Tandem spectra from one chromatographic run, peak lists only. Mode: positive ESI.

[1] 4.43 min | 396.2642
strong (>30%): 394.255 396.269
medium (5-30%): 143.090 167.065 185.130 212.201 213.126 235.139 309.142 317.175 357.154 376.246 377.295 393.253

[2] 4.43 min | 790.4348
strong (>30%): 376.245 437.192 438.200
medium (5-30%): 217.084 234.181 328.966 374.231 377.248 378.256 396.281 408.242 434.257 435.238 790.447

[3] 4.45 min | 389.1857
strong (>30%): 142.086 151.040 166.088 171.079 191.073 212.202 233.114 235.121 245.113 263.091 303.120 329.172 354.269 364.251

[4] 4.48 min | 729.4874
strong (>30%): 376.246 378.261
medium (5-30%): 234.184 374.228 377.249 379.263
weak (<5%): 235.187 236.184 373.186 379.339 380.270 391.201 603.204 729.486

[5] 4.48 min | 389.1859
strong (>30%): 166.084 191.068 212.199 245.118 303.116 364.248 368.276 369.285
medium (5-30%): 142.084 156.140 172.098 192.066 194.082 285.152

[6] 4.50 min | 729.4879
strong (>30%): 376.246 377.248 378.261
medium (5-30%): 234.182 374.231 375.232 379.264
weak (<5%): 165.051 167.074 235.185 360.196 380.266 392.238 393.239

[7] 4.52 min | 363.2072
strong (>30%): 100.939 135.008 151.008 153.055 169.051 204.110 207.096 233.093 271.127 273.133 284.936 309.936 321.141 360.185

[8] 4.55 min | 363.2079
strong (>30%): 151.011 158.969 165.051 179.076 193.086 207.099 232.073 247.130 277.102 287.145 294.110 321.151 354.279 361.200

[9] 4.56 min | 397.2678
strong (>30%): 215.109 217.085 218.985 227.058 234.186 311.161 317.175 336.259 337.208 377.246 378.293 394.256 395.256
medium (5-30%): 327.171

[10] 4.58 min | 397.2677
strong (>30%): 195.027 212.200 394.220 394.255 395.263
medium (5-30%): 173.013 211.117 225.134 234.179 295.104 376.252 378.263 381.213 395.230

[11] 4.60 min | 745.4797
strong (>30%): 376.246 392.238
medium (5-30%): 196.230 374.232 377.248 378.262 390.227 391.205 393.238 394.258 395.255 396.273 462.182 726.138

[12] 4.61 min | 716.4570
strong (>30%): 376.246
medium (5-30%): 131.085 172.098 186.101 221.156 234.181 349.103 363.210 363.238 377.250 392.247 393.277 406.310 415.152

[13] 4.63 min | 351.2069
strong (>30%): 174.113 212.201
medium (5-30%): 97.065 128.107 128.139 131.085 135.066 156.103 156.137 219.180 279.999 317.211 336.255 351.211

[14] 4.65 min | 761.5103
strong (>30%): 376.247 408.270
medium (5-30%): 227.151 234.185 238.069 377.245 378.263 391.211 392.188 392.239 394.252 409.276 437.194 556.025

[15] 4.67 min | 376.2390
strong (>30%): 234.182 374.229
medium (5-30%): 143.071 165.054 181.162 212.197 235.187 340.271 354.276 357.199

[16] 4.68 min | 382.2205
strong (>30%): 167.106 211.027 212.203 305.172 354.267 363.214 379.259
medium (5-30%): 165.046 201.040 205.080 219.033 302.051 330.666 380.267

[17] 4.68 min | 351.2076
strong (>30%): 156.102 156.137 174.114 212.200 336.252
medium (5-30%): 107.088 128.109 135.120 206.126 257.106 261.926 309.202 315.208 349.189

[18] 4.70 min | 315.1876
strong (>30%): 155.081 161.097 235.127 297.183 298.182
medium (5-30%): 167.076 197.093 197.145 199.154 239.180 245.151 263.181 299.193 313.180

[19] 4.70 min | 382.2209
strong (>30%): 156.106 156.141 172.056 175.061 211.146 212.203 305.172 340.087 341.348 363.212 379.261 380.233 380.277
medium (5-30%): 172.075

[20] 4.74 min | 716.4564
strong (>30%): 376.245 377.250
medium (5-30%): 175.040 187.036 233.078 282.064 288.174 362.229 364.242 374.220 378.241 381.223 486.278 569.282

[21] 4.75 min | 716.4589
strong (>30%): 376.245 377.247
medium (5-30%): 178.962 234.181 253.089 303.117 309.131 345.193 362.232 363.235 364.246 376.319 379.207 382.232

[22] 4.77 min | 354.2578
strong (>30%): 156.102 174.113 212.201 352.249
medium (5-30%): 142.123 156.137 163.147 213.204 336.251 338.270
weak (<5%): 126.093 128.106 143.133 175.118

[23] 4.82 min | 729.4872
strong (>30%): 376.246
medium (5-30%): 377.249 378.260
weak (<5%): 234.182 374.228 379.266 380.246 392.244

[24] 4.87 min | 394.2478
strong (>30%): 392.228 394.253
medium (5-30%): 315.193 374.226 376.245 377.250
weak (<5%): 260.109 297.172 316.195 319.167 329.144 336.729 346.237 347.186

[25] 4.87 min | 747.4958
strong (>30%): 376.246 378.260 394.254
medium (5-30%): 221.078 346.244 377.245 379.263 391.238 392.224 393.233 395.245 396.268 404.266 702.439

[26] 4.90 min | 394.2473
strong (>30%): 392.240 394.253
medium (5-30%): 151.043 197.072 258.135 297.255 315.194 316.195 343.233 346.224 374.230 375.232 376.241 377.254

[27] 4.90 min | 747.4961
strong (>30%): 376.246 378.261 392.235 394.255
medium (5-30%): 87.042 234.182 377.249 380.269 381.223 393.224 395.257 396.269 397.250 409.187

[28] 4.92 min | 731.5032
strong (>30%): 376.246 377.250 378.262
medium (5-30%): 234.182 379.264
weak (<5%): 167.069 380.267 729.501 731.513

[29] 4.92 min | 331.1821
strong (>30%): 203.106 244.142 329.226 331.186
medium (5-30%): 108.016 113.059 178.113 245.139 261.148 313.145 313.174 315.124 329.149 329.175

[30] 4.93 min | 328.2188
strong (>30%): 228.118 244.143 285.273 313.146
medium (5-30%): 82.894 110.111 131.089 144.874 153.131 202.094 203.104 213.088 271.138 277.193

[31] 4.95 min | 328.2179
strong (>30%): 203.103 244.142
medium (5-30%): 93.068 107.091 121.110 125.046 137.058 148.075 161.064 161.104 246.108 250.222 259.102 313.148

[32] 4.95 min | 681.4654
strong (>30%): 376.246 377.248 378.261
medium (5-30%): 234.182 235.185 328.225 379.263 395.264
weak (<5%): 229.078 351.221 374.234 376.315 394.256 681.472

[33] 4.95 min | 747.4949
strong (>30%): 376.245 378.262 394.257
medium (5-30%): 151.008 234.181 235.184 351.214 377.249 379.262 380.263 392.233 393.246 395.255 445.216

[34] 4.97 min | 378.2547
strong (>30%): 376.247
medium (5-30%): 234.183
weak (<5%): 167.069

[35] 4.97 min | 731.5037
strong (>30%): 376.246 378.262
medium (5-30%): 234.183 377.249 379.265
weak (<5%): 235.187 380.265

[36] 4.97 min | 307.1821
strong (>30%): 206.126 247.129 288.231
medium (5-30%): 117.070 173.131 175.151 178.100 205.085 207.100 208.102 249.186 261.144 289.241 307.186

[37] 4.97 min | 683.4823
strong (>30%): 376.246 378.261
medium (5-30%): 234.181 328.224 377.248 379.262 380.276 394.259
weak (<5%): 329.229 337.669 357.207 376.300 392.219 395.267

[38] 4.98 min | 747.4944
strong (>30%): 376.243 378.262 394.254
medium (5-30%): 167.065 234.189 235.187 377.248 379.262 380.267 381.232 392.236 393.241 395.205 395.258

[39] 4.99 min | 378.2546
strong (>30%): 376.247
medium (5-30%): 234.183
weak (<5%): 167.069

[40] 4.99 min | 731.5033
strong (>30%): 376.246 378.262
medium (5-30%): 234.183 377.250 379.265
weak (<5%): 380.268

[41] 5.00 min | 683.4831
strong (>30%): 376.246 378.260
medium (5-30%): 234.183 328.223 377.249 379.265
weak (<5%): 167.068 235.184 329.229 380.269 381.215 681.471

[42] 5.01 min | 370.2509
strong (>30%): 156.101 354.262
medium (5-30%): 90.038 172.097 174.111 182.115 212.195 240.195 293.211 328.227 329.224 336.251 354.142 355.267

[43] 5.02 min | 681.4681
strong (>30%): 376.246 378.262
medium (5-30%): 234.183 328.225 377.249 379.264
weak (<5%): 167.066 235.188 329.227 394.255

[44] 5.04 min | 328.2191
strong (>30%): 203.104 244.143 285.145
medium (5-30%): 121.105 164.078 167.074 215.077 229.081 243.135 245.149 253.092 255.183 285.284 313.150

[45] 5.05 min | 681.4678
strong (>30%): 376.246
medium (5-30%): 328.225 377.248 378.260 379.263 394.253
weak (<5%): 234.181 395.262

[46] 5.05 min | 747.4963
strong (>30%): 376.247 377.247 378.260 394.254
medium (5-30%): 93.068 379.262 392.230 392.286 393.221 395.256 396.266 408.201 431.093 437.186

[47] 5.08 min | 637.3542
strong (>30%): 328.225 331.188
medium (5-30%): 167.067 203.104 207.103 225.084 244.143 245.142 313.177 329.142 329.227 332.192 353.171 354.167

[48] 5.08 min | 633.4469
strong (>30%): 328.224
medium (5-30%): 179.080 193.058 218.058 225.088 277.109 309.143 318.140 329.172 329.227 331.188 347.150 353.172 383.170

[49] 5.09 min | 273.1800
strong (>30%): 117.070 131.084 133.101 141.069 145.101 169.100 171.117 195.118 213.164 229.159 237.165 239.179 255.175 257.188

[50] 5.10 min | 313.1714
strong (>30%): 91.057 117.068 119.086 133.100 174.990 176.936 203.052 207.093 221.117 233.076 263.138 275.220 293.209 297.179

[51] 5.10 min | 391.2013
strong (>30%): 151.037 153.050 193.078 206.098 209.045 245.076 263.088 313.179 334.203 347.157 374.235 375.229 376.244 391.203

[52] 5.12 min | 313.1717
strong (>30%): 95.087 103.058 172.116 211.134 216.109 231.198 237.106 241.119 271.275 272.983 291.138 294.211 311.091 311.159

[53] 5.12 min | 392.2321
strong (>30%): 150.090 156.099 237.085 245.188 259.125 288.194 311.094 312.124 334.201 358.210 374.230 375.236 376.248 390.260

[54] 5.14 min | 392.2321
strong (>30%): 234.185 263.090 334.197 335.201 350.193 375.238 376.244
medium (5-30%): 191.060 262.178 276.225 278.172 287.158 374.231 390.262

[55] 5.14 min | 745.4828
strong (>30%): 376.246 392.240
medium (5-30%): 334.198 377.250 378.259 393.243 394.256 437.191
weak (<5%): 192.099 262.177 275.197 374.231 379.267 395.262

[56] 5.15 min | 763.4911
strong (>30%): 392.240 393.245 394.255
medium (5-30%): 262.180 304.206 334.197 335.207 350.193 375.234 376.246 377.243 395.256
weak (<5%): 136.034 407.186

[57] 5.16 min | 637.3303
strong (>30%): 285.145 331.189
medium (5-30%): 204.114 284.135 286.148 289.113 302.150 313.177 314.180 328.222 331.146 332.192 353.172
weak (<5%): 203.103

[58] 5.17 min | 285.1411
strong (>30%): 67.898 93.068 104.866 117.071 165.169 173.133 175.077 175.145 184.024 205.102 225.076 232.118 251.123 259.189

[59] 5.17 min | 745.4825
strong (>30%): 376.246 392.239
medium (5-30%): 334.199 377.250 378.261 393.243 394.256
weak (<5%): 262.178 335.200 375.241 395.258 434.251 437.197 745.486

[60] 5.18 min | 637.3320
strong (>30%): 285.146 331.189
medium (5-30%): 204.112 245.115 273.149 286.148 313.177 314.184 328.225 332.191
weak (<5%): 203.102 246.121 329.230 347.152

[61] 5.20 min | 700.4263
strong (>30%): 392.241
medium (5-30%): 334.200 376.245 393.243 394.254
weak (<5%): 192.097 377.248 395.259

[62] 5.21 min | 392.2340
strong (>30%): 262.177 334.199
medium (5-30%): 192.100 234.182 263.186 288.191 303.191 335.199 350.194 358.238 374.227 375.239 376.243 390.229

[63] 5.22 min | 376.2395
strong (>30%): 234.185 356.268 374.230
medium (5-30%): 56.034 85.055 105.071 159.044 177.087 249.080 303.897 315.160 333.200 352.864 360.257

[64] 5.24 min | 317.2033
strong (>30%): 317.208
medium (5-30%): 161.132 171.112 173.131 245.119 275.203 277.219 291.317 299.194 315.188
weak (<5%): 151.077 205.119 285.178 297.186

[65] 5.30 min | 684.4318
strong (>30%): 376.246
medium (5-30%): 377.248 378.255 392.240
weak (<5%): 334.196 374.226 381.225 393.243 394.253

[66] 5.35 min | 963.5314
strong (>30%): 227.060 329.142 330.148 347.152 539.265
medium (5-30%): 209.047 249.080 267.088 335.159 348.158 365.165 619.330 637.341 661.371

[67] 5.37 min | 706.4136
strong (>30%): 354.264 376.246 394.257 395.261
medium (5-30%): 147.009 195.096 195.867 349.201 355.269 377.245 377.277 378.259 396.264 397.268

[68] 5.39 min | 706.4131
strong (>30%): 354.263 376.243 394.256
medium (5-30%): 156.101 174.114 248.085 355.266 356.265 377.246 378.253 395.259 396.259 398.171 580.338

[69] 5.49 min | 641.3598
strong (>30%): 165.053 331.189
medium (5-30%): 205.084 313.177 332.193 333.197 376.244
weak (<5%): 166.056 213.125 285.149 314.182 334.204 353.175 377.250

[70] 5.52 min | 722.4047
strong (>30%): 376.246 377.249 392.238
medium (5-30%): 212.199 336.254 354.263 374.230 378.252 383.221 393.240 413.177 414.228 431.217 627.475

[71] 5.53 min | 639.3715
strong (>30%): 165.052 331.188 332.190
medium (5-30%): 166.056 267.098 285.150 313.176 314.179 333.198 344.233 353.168 354.172 354.260 376.245

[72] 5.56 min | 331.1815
strong (>30%): 165.050 205.081 245.112 246.158 313.175
medium (5-30%): 131.009 133.064 204.113 205.121 207.101 216.117 247.162 257.114 278.150

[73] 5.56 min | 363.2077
strong (>30%): 69.016 79.991 133.070 135.084 160.047 189.009 195.102 207.099 209.097 239.105 251.161 291.229 323.134 361.213

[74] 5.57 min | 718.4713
strong (>30%): 376.246
medium (5-30%): 365.228 366.225 377.248 378.252
weak (<5%): 212.198 299.345 364.282 365.170 366.260 378.165 379.250 381.225 434.253

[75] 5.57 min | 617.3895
strong (>30%): 309.203 331.188 333.202
medium (5-30%): 165.050 205.083 236.138 245.114 246.160 307.182 310.211 313.175 332.188 334.207 376.245

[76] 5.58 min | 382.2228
strong (>30%): 78.946 165.055 167.005 178.097 194.038 200.039 219.188 225.068 239.093 277.211 314.289 336.138 380.281 382.228

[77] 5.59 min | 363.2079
strong (>30%): 363.212
medium (5-30%): 129.073 136.120 147.115 211.064 234.169 239.040 265.134 325.168 329.136 344.221 348.247 354.265 361.147

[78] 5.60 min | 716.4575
strong (>30%): 376.245
medium (5-30%): 364.282 365.235 377.247 378.252 434.249
weak (<5%): 135.126 218.055 226.957 363.406 366.232 376.865 379.272 435.251

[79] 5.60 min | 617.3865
strong (>30%): 309.203 331.184 332.192 333.202
medium (5-30%): 204.108 205.084 235.129 245.118 246.162 257.112 310.207 329.165 334.206 376.244

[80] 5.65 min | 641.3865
strong (>30%): 333.204
medium (5-30%): 205.084 205.117 207.100 246.159 247.165 287.163 315.191 331.186 332.187 334.207 355.184 376.246 377.250

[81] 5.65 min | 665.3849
strong (>30%): 376.246
medium (5-30%): 227.104 337.173 355.185 356.193 377.249 378.256 381.223
weak (<5%): 230.089 267.133 268.138 353.168 382.228 383.229

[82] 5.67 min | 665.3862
strong (>30%): 355.188 376.246 381.223
medium (5-30%): 212.205 227.101 229.081 267.132 268.140 285.141 337.174 356.188 377.250 378.252
weak (<5%): 353.166

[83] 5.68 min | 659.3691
strong (>30%): 376.246
medium (5-30%): 229.077 291.126 309.138 349.166 355.184 367.179 377.248
weak (<5%): 212.203 279.125 297.137 331.154 374.230 392.241

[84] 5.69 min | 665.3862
strong (>30%): 355.186 376.246 377.249 381.227
medium (5-30%): 227.103 228.106 229.082 267.131 268.139 285.146 337.174 356.190 378.259 382.230

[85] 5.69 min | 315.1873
strong (>30%): 120.078 135.114 151.038 157.092 158.107 171.115 185.051 208.111 217.119 229.069 249.168 259.171 273.179 313.175

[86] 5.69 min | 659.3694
strong (>30%): 376.245
medium (5-30%): 261.116 279.124 331.155 332.164 335.152 346.235 347.237 349.168 355.185 374.229 377.251 392.239
weak (<5%): 297.142

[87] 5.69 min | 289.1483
strong (>30%): 109.104 119.085 131.087 145.101 151.111 155.106 173.114 205.194 229.072 251.200 273.186 287.162 287.312
medium (5-30%): 133.102

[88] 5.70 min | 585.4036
strong (>30%): 275.201 293.210
medium (5-30%): 93.070 145.103 173.131 175.113 235.173 239.178 273.182 276.205 291.196 527.365 567.404 568.407

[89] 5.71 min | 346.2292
strong (>30%): 128.107 181.060 191.039 193.094 211.060 215.941 225.166 255.128 265.159 268.094 274.173 289.147 331.171 344.228

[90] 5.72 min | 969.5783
strong (>30%): 331.157 349.167 355.185
medium (5-30%): 211.063 229.073 251.098 269.104 291.127 309.139 332.161 337.173 350.171 367.180 543.297

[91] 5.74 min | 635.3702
strong (>30%): 346.234 347.238
medium (5-30%): 147.122 211.064 229.074 241.073 247.089 275.199 291.124 307.158 325.170 331.158 348.244 349.169

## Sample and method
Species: Cyanobacteria
Acquired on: maXis
Preparation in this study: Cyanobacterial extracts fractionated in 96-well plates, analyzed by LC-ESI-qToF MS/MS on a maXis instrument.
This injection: method: LC-ESI-qToF MS/MS, maXis
Title: Cyanobacteria
Accession: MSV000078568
